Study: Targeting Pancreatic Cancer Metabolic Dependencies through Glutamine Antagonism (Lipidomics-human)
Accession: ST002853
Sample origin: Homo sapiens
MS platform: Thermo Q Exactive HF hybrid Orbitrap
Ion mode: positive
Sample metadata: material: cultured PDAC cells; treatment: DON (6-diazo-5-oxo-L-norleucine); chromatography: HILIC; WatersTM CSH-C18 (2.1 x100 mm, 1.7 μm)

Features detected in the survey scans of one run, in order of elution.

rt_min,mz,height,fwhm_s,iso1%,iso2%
3.74,125.0712,2.3e5,76,-,-
3.74,331.9561,4.2e4,66,-,-
3.74,271.3185,3.3e4,42,-,-
3.74,155.1067,2.4e4,23,-,-
3.76,146.0813,3.6e4,21,-,-
3.78,212.1515,6.1e4,27,-,-
3.83,168.1232,2.9e4,28,-,-
3.85,330.9482,4.3e4,68,-,-
3.85,302.3049,3.2e4,44,-,-
3.85,77.7273,2.6e4,8,-,-
3.87,120.0559,8.3e4,15,-,-
3.87,122.0715,3.1e4,38,-,-
3.89,110.0604,5.8e4,29,-,-
3.89,341.3967,3.2e4,76,-,-
3.89,144.1021,2.5e4,36,-,-
3.92,179.0816,3.0e4,23,-,-
3.92,147.0554,2.8e4,31,-,-
3.94,151.0966,2.3e5,30,-,-
3.96,121.4902,3.2e4,10,-,-
3.96,207.1421,2.9e4,29,-,-
4.01,180.1021,5.2e4,25,-,-
4.03,120.0811,2.2e5,51,-,-
4.03,133.0973,9.4e4,19,-,-
4.03,81.0455,8.9e4,297,-,-
4.03,175.1079,8.5e4,23,-,-
4.03,355.0629,7.3e4,26,-,-
4.03,174.0221,2.8e4,35,-,-
4.03,118.0688,2.4e4,30,-,-
4.05,96.0450,7.8e4,17,-,-
4.05,134.0813,5.3e4,21,-,-
4.05,144.9514,2.6e4,10,-,-
4.08,221.0168,3.3e4,26,-,-
4.08,121.4907,3.1e4,14,-,-
4.10,212.0401,5.8e4,11,-,-
4.10,137.0711,4.7e4,46,-,-
4.10,143.1544,3.4e4,64,-,-
4.12,194.0813,1.3e5,42,-,-
4.15,132.1020,4.6e4,52,-,-
4.17,340.3933,1.5e5,71,-,-
4.17,142.0977,4.6e4,27,-,-
